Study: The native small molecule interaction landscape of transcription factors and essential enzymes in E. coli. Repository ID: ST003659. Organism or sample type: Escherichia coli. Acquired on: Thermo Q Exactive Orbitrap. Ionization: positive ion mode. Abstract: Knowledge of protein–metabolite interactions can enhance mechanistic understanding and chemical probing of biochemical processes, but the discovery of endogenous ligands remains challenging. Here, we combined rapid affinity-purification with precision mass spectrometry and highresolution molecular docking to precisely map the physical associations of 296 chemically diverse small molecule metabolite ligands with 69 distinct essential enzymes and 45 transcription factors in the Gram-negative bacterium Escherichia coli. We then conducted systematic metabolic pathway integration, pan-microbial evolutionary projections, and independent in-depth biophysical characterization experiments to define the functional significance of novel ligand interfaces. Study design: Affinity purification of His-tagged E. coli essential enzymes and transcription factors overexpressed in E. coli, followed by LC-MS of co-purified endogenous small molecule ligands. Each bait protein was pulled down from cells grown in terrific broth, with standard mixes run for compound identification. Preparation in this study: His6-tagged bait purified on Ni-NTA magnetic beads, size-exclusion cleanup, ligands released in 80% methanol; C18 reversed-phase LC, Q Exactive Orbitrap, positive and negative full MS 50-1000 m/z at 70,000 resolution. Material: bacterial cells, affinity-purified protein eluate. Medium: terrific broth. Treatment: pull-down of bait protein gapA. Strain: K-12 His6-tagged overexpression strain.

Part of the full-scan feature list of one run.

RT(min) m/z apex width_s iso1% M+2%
4.43 235.142 1.2e5 23 - -
4.58 178.158 2.1e5 19 - -
4.67 118.088 2.4e5 9 - -
4.71 265.131 1.1e5 14 - -
4.73 369.313 1.4e5 9 - -
4.73 164.143 1.3e5 31 - -
4.75 403.176 2.9e5 113 - -
4.75 118.156 2.3e5 27 - -
4.75 235.139 9.9e4 23 - -
4.86 118.088 1.8e5 10 - -
4.92 265.362 1.3e5 24 - -
5.01 118.091 1.5e5 8 - -
5.03 118.157 2.5e5 18 - -
5.03 235.333 1.4e5 24 - -
5.05 353.207 1.4e5 10 - -
5.07 118.089 2.5e5 20 - -
5.12 363.183 2.7e5 93 - -
5.14 192.174 1.1e5 9 - -
5.20 235.331 1.3e5 10 - -
5.24 183.148 1.0e5 23 - -
5.27 300.264 1.5e5 9 - -
5.33 397.136 1.3e5 20 - -
5.48 536.233 1.1e5 29 - -
5.52 235.142 1.7e5 37 - -
5.52 265.134 1.5e5 55 - -
5.54 383.329 2.0e5 6 - -
5.54 203.243 1.0e5 32 - -
5.63 116.143 6.0e6 10 8 -
5.63 279.263 1.6e5 13 - -
5.71 363.183 2.7e5 42 22 -
5.73 469.147 1.4e5 31 - -
5.75 178.158 3.2e5 31 14 -
5.75 286.060 2.1e5 38 - -
5.77 235.331 1.4e5 10 - -
5.80 141.107 2.7e5 46 - -
5.80 186.109 2.5e5 32 - -
5.82 180.096 5.1e5 43 - -
5.82 146.153 1.2e5 9 - -
5.84 128.953 8.9e5 37 - -
5.88 297.211 7.4e5 52 - -
5.90 403.175 2.7e5 37 - -
5.92 124.109 2.9e5 42 - -
5.94 246.068 2.2e5 42 - -
5.94 265.362 1.5e5 55 - -
5.94 168.945 9.8e4 32 - -
6.01 118.087 2.2e5 18 - -
6.01 265.130 1.1e5 24 - -
6.07 118.156 3.2e5 17 - -
6.07 235.334 1.8e5 15 - -
6.07 298.215 1.1e5 45 - -
6.18 209.201 1.3e5 25 - -
6.20 238.245 1.1e5 28 - -
6.28 118.088 3.5e5 15 - -
6.28 397.345 1.3e5 9 - -
6.30 235.141 1.9e5 21 - -
6.33 265.133 1.4e5 25 - -
6.39 118.156 3.4e5 9 - -
6.49 235.335 2.1e5 14 - -
6.53 366.149 2.2e5 68 - -
6.53 445.125 1.1e5 11 - -
6.56 218.189 1.0e5 15 - -
6.58 128.953 1.6e5 35 - -
6.58 203.243 1.4e5 23 - -
6.60 265.363 1.4e5 61 - -
6.62 425.375 6.8e5 7 - -
6.64 363.147 1.8e5 45 - -
6.64 186.109 1.3e5 59 - -
6.66 265.248 1.5e8 412 15 1
6.66 458.338 3.3e5 6 - -
6.66 361.149 2.9e5 66 - -
6.66 164.127 2.1e5 164 - -
6.66 120.138 1.2e5 14 - -
6.72 369.150 2.0e5 67 - -
6.76 425.376 3.0e6 5 25 -
6.76 321.183 1.8e6 99 - -
6.76 441.371 6.0e5 4 - -
6.76 118.088 4.5e5 16 - -
6.76 105.138 1.1e5 83 - -
6.81 265.131 1.4e5 32 - -
6.83 550.268 2.2e5 6 - -
6.85 118.156 5.0e5 35 - -
6.85 651.388 2.1e5 6 - -
6.85 534.354 1.9e5 6 - -
6.87 367.148 4.4e5 69 12 -
6.87 364.148 3.0e5 55 - -
6.89 116.143 2.6e6 49 10 -
6.89 118.089 5.6e5 10 - -
6.89 235.143 3.5e5 12 - -
6.89 365.147 3.1e5 54 - -
6.91 322.185 3.2e5 84 - -
6.91 578.380 2.8e5 6 - -
6.91 658.393 1.1e5 5 - -
6.97 622.406 2.7e5 5 - -
6.97 403.109 1.0e5 6 - -
6.99 255.219 1.2e5 10 - -
6.99 128.953 1.0e5 16 - -
7.05 118.088 5.9e5 16 - -
7.07 468.331 1.3e5 64 - -
7.07 381.127 9.8e4 11 - -
7.09 455.386 5.0e5 5 - -
7.09 353.207 1.5e5 14 - -
7.09 397.137 1.1e5 17 - -
7.11 235.332 3.2e5 24 - -
7.14 343.294 1.4e6 6 19 -
7.14 118.156 5.7e5 7 - -
7.14 365.132 1.4e5 14 - -
7.16 460.409 8.2e5 6 25 -
7.16 444.415 5.0e5 5 - -
7.20 118.089 6.4e5 6 - -
7.20 192.174 1.3e5 30 - -
7.20 265.365 1.0e5 12 - -
7.22 511.412 8.5e5 5 - -
7.22 561.428 1.4e5 13 - -
7.22 513.407 1.2e5 10 - -
7.24 652.417 2.1e5 5 - -
7.26 469.403 2.6e8 6 27 3
7.26 485.397 6.1e7 6 27 4
7.26 501.407 9.5e6 7 34 6
7.26 517.402 2.7e6 7 30 -
7.26 533.397 1.0e6 7 36 -
7.26 523.373 6.5e5 7 34 -
7.26 390.264 6.3e5 5 - -
7.26 406.258 4.1e5 5 - -
7.26 789.528 3.7e5 5 - -
7.26 155.154 1.7e5 35 - -
7.26 425.376 1.5e5 15 - -
7.26 696.443 1.3e5 5 - -
7.28 501.391 2.0e7 6 29 3
7.28 574.263 7.4e5 5 - -
7.28 118.157 6.6e5 11 - -
7.28 499.412 5.9e5 5 - -
7.28 118.087 5.2e5 6 - -
7.28 507.379 3.9e5 5 - -
7.28 475.613 1.9e5 5 - -
7.28 666.432 1.8e5 5 - -
7.28 545.356 1.6e5 10 - -
7.30 710.458 1.7e5 8 - -
7.30 292.180 1.3e5 75 - -
7.30 118.259 1.1e5 40 - -
7.32 479.422 1.8e5 6 - -
7.32 754.484 1.6e5 6 - -
7.32 798.510 1.1e5 7 - -
7.34 488.299 2.4e6 5 30 -
7.34 409.161 1.2e6 5 31 -
7.34 525.428 1.2e6 6 35 13
7.34 526.276 1.0e6 5 29 -
7.34 118.089 5.2e5 8 - -
7.34 235.143 3.2e5 17 - -
7.34 541.423 2.8e5 5 - -
7.36 877.775 1.3e5 115 - -
7.38 644.471 2.6e5 5 - -
7.40 515.423 1.7e7 7 32 4
7.40 531.418 3.8e6 7 37 -
7.40 547.412 2.1e6 7 35 -
7.40 483.418 2.0e6 5 25 -
7.40 499.412 4.7e5 5 - -
7.40 569.394 3.0e5 7 45 -
7.40 688.497 2.3e5 6 - -
7.40 516.315 1.3e5 46 - -
7.42 513.428 2.6e6 5 - -
7.42 118.088 6.6e5 10 - -
7.42 319.167 2.4e5 84 - -
7.42 1067.353 1.4e5 301 - -
7.44 265.132 1.3e5 6 - -
7.44 293.242 1.0e5 18 - -
7.50 181.131 1.3e5 13 - -
7.52 477.379 1.6e6 5 29 -
7.52 557.454 1.3e6 5 - -
7.52 573.449 2.3e5 5 - -
7.52 541.438 2.0e5 9 - -
7.52 466.295 1.7e5 8 - -
7.52 124.109 1.2e5 11 - -
7.53 583.410 8.2e5 8 35 -
7.55 529.439 6.9e7 8 34 4
7.55 545.433 1.8e7 8 34 5
7.55 561.428 1.1e7 8 34 4
7.55 497.433 7.3e6 5 31 -
7.55 488.313 2.4e6 5 - -
7.55 513.428 2.1e6 5 - -
7.55 504.307 6.2e5 5 - -
7.55 601.480 5.3e5 5 - -
7.55 472.446 3.7e5 5 - -
7.55 319.190 2.4e5 57 - -
7.55 450.300 2.2e5 7 - -
7.57 527.444 7.5e5 5 - -
7.57 488.441 6.9e5 5 - -
7.57 371.326 6.0e5 5 - -
7.57 548.432 3.0e5 7 - -
7.57 117.986 1.3e5 35 - -
7.59 516.331 7.0e6 5 35 8
7.59 532.326 1.6e6 5 - -
7.59 554.307 7.9e5 6 33 -
7.59 437.192 6.4e5 5 - -
7.59 488.298 3.9e5 5 - -
7.61 265.134 1.1e5 37 - -
7.63 118.088 7.7e5 20 - -
7.63 689.532 7.6e5 5 - -
7.63 733.558 6.4e5 5 45 -
7.65 597.426 3.7e5 7 - -
7.65 118.225 1.1e5 17 - -
7.67 543.454 1.4e7 8 37 2
7.67 559.449 4.1e6 7 37 4
7.67 575.444 3.1e6 8 31 -
7.67 203.243 1.5e5 57 - -
7.69 118.148 1.8e5 8 - -
7.71 511.449 3.1e6 5 29 -
7.71 527.444 6.4e5 5 45 -
7.71 238.246 2.2e5 20 - -
7.71 503.400 1.2e5 11 - -
7.71 518.406 1.1e5 10 - -
7.73 541.460 5.1e6 7 30 -
7.73 557.454 1.5e6 5 33 -
7.75 573.449 1.0e6 5 - -
7.75 255.219 1.8e5 14 - -
7.78 235.145 2.6e5 17 - -
7.79 257.219 5.3e6 48 13 -
7.79 238.245 2.4e5 43 - -
7.79 121.130 1.0e5 10 - -
7.81 242.283 1.2e7 13 16 1
7.81 677.536 1.5e6 5 - -
7.81 709.526 9.9e5 5 47 -
7.81 693.531 8.5e5 4 - -
7.81 557.470 3.6e5 7 - -
7.81 292.273 2.6e5 12 - -
7.83 585.485 3.4e6 5 34 -
7.83 118.089 8.8e5 8 - -
7.83 601.480 8.7e5 5 - -
7.83 235.141 4.8e5 31 - -
7.83 146.153 2.2e5 34 - -
7.85 118.158 6.7e5 5 - -
7.87 525.465 1.8e6 5 - -
7.87 258.216 1.4e5 16 - -
7.89 629.512 1.4e6 5 53 -
7.89 141.102 1.6e5 67 - -
7.91 555.475 1.4e6 6 32 -
7.91 571.470 4.8e5 5 - -
7.91 235.331 3.7e5 26 - -
7.91 118.259 1.3e5 25 - -
7.93 673.538 9.9e5 5 44 -
7.93 705.527 4.3e5 5 - -
7.95 717.564 5.4e5 5 - -
7.99 599.501 1.0e6 5 25 -
7.99 118.087 6.3e5 13 - -
7.99 631.490 2.8e5 5 - -
7.99 615.496 2.4e5 5 - -
8.03 569.490 6.4e5 4 - -
8.05 235.334 5.2e5 28 - -
8.05 687.553 5.1e5 5 - -
8.05 279.263 3.9e5 59 - -
8.05 585.485 1.9e5 7 - -
8.09 516.472 5.5e5 6 - -
8.11 118.156 8.7e5 11 - -
8.11 642.398 4.4e5 5 - -
8.11 118.020 1.3e5 63 - -
8.15 118.157 9.3e5 7 - -
8.17 534.400 1.8e5 17 - -
8.19 390.285 1.1e5 13 - -
8.21 487.405 2.5e5 24 - -
8.21 269.185 1.3e5 17 - -
8.23 118.225 1.4e5 33 - -
8.23 450.319 1.0e5 8 - -
8.25 142.158 2.9e5 22 - -
8.25 532.421 2.1e5 31 - -
8.27 242.283 4.8e7 13 17 1
8.27 118.156 8.4e5 11 - -
8.27 487.392 2.5e5 30 - -
8.27 182.190 1.1e5 7 - -
8.29 500.370 9.8e5 5 - -
8.29 792.580 4.2e5 5 - -
8.29 625.552 1.6e5 15 - -
8.29 186.221 1.2e5 7 - -
8.31 748.554 6.3e5 5 - -
8.31 720.523 4.8e5 5 - -
8.31 632.470 3.5e5 5 - -
8.31 808.575 1.8e5 5 - -
8.33 704.529 5.9e5 6 40 -
8.33 660.503 5.8e5 6 55 -
8.33 235.144 3.6e5 25 - -
8.33 676.498 3.4e5 5 - -
8.33 232.086 2.3e5 50 - -
8.33 503.387 2.2e5 24 - -
8.35 616.477 2.3e5 7 - -
8.39 1220.813 1.2e6 6 - -
8.39 1264.838 7.9e5 6 - -
8.39 1308.865 5.4e5 5 - -
8.39 1324.858 3.1e5 5 84 -
8.39 1397.940 2.3e5 5 130 -
8.39 1369.886 2.0e5 5 - -
8.39 518.405 1.6e5 32 - -
8.41 1000.681 5.0e6 5 61 14
8.41 956.656 4.4e6 5 59 20
8.41 1044.707 4.3e6 5 60 19
8.41 1088.734 3.6e6 5 53 -
8.41 912.629 3.5e6 5 51 20
8.41 1132.760 2.8e6 6 52 -
8.41 1060.702 2.4e6 6 68 29
8.41 1016.676 2.3e6 6 62 28
8.41 1176.786 2.0e6 6 61 -
8.41 972.650 1.9e6 6 74 -
8.41 1104.728 1.8e6 5 75 27
8.41 868.603 1.8e6 5 64 15
8.41 1148.754 1.6e6 6 67 -
8.41 928.624 1.6e6 5 57 -
8.41 1221.838 1.1e6 7 86 37
8.41 1192.780 1.0e6 6 95 21
8.41 1178.823 9.6e5 6 - -
8.41 1265.867 9.3e5 7 72 30
8.41 884.598 7.6e5 6 40 -
8.41 1090.768 6.8e5 6 - -
8.41 1236.805 6.8e5 6 102 -
8.41 1309.892 6.5e5 6 94 -
8.41 824.577 6.0e5 6 - -
8.41 1280.830 4.7e5 5 116 -
8.41 1353.917 4.6e5 7 73 -
8.43 1134.795 6.0e5 7 51 -
8.43 938.675 5.3e5 4 - -
8.43 238.245 3.2e5 15 - -
8.45 894.648 1.3e6 5 57 -
8.45 1014.697 7.4e5 6 - -
8.45 910.643 7.2e5 7 - -
8.45 1102.750 6.6e5 5 - -
8.45 970.670 5.6e5 6 57 -
8.45 1118.744 4.4e5 7 - -
8.45 926.645 4.3e5 5 - -
8.45 1146.775 4.0e5 5 - -
8.45 1074.717 3.0e5 5 85 -
8.45 942.640 2.4e5 11 - -
8.47 850.623 2.1e6 6 55 -
8.47 866.617 1.3e6 6 45 -
8.47 1058.722 4.7e5 5 - -
8.47 986.666 4.3e5 6 - -
8.47 1030.691 3.3e5 7 - -
8.47 1163.773 2.3e5 6 - -
8.49 806.596 3.6e6 6 48 -
8.49 822.591 2.3e6 7 45 -
8.51 762.570 5.2e6 6 46 22
8.51 778.565 3.9e6 6 48 16
8.51 118.156 1.8e6 8 - -
8.51 704.528 6.6e5 7 - -
8.51 748.555 4.5e5 7 50 -
8.51 503.400 3.4e5 9 - -
8.51 727.458 3.2e5 5 - -
8.53 674.518 1.1e7 6 41 11
8.53 718.544 9.7e6 6 47 11
8.53 690.513 6.9e6 6 40 10
8.53 734.539 6.4e6 5 45 16
8.53 639.405 1.2e6 5 - -
8.53 660.503 1.1e6 5 - -
8.53 301.214 1.0e6 28 - -
8.53 683.432 8.2e5 5 - -
8.53 223.254 7.7e5 34 - -
8.53 655.380 6.9e5 5 - -
8.53 298.346 6.6e5 14 - -
8.53 199.216 1.9e5 27 - -
8.55 630.492 7.4e6 6 43 10
8.55 646.487 5.1e6 6 44 -
8.55 118.088 1.7e6 11 - -
8.55 595.380 1.0e6 5 - -
8.55 551.354 7.7e5 7 - -
8.55 616.477 7.0e5 6 - -
8.55 567.328 3.4e5 6 - -
8.57 602.461 2.5e6 7 35 -
8.57 558.435 1.2e6 6 - -
8.57 572.451 8.7e5 6 - -
8.57 514.409 4.5e5 8 - -
8.57 333.204 4.2e5 52 - -
8.57 269.185 3.9e5 57 - -
8.57 172.132 2.4e5 15 - -
8.59 586.466 2.3e6 6 43 -
8.61 285.171 4.3e5 20 - -
8.61 542.440 3.0e5 6 - -
8.62 164.143 2.1e5 15 - -
8.64 317.209 9.5e5 38 - -
8.64 257.219 9.2e5 10 - -
8.66 285.289 2.1e6 9 20 -
8.66 450.319 2.9e5 22 - -
8.66 792.580 2.5e5 5 - -
8.68 732.559 7.2e5 7 - -
8.68 688.533 6.6e5 5 36 -
8.70 118.157 1.9e6 9 - -
8.70 118.259 4.1e5 19 - -
8.70 405.277 3.3e5 36 - -
8.70 939.751 2.7e5 8 - -
8.76 240.222 2.3e5 7 - -
8.80 118.020 3.0e5 28 - -
8.80 166.086 2.9e5 61 - -
8.80 118.169 2.4e5 14 - -
8.84 805.640 5.1e5 34 50 -
8.84 118.093 2.7e5 7 - -
8.84 504.390 2.5e5 12 - -
8.86 754.418 1.5e7 6 43 11
8.88 738.424 1.6e7 6 41 8
8.88 821.635 5.8e5 27 57 -
8.90 161.136 2.6e5 19 - -
8.90 1377.092 2.5e5 27 - -
8.91 532.421 2.4e5 22 - -
8.91 118.164 2.1e5 7 - -
8.95 238.245 7.2e5 39 - -
8.95 835.652 3.0e5 9 - -
8.95 172.132 2.6e5 12 - -
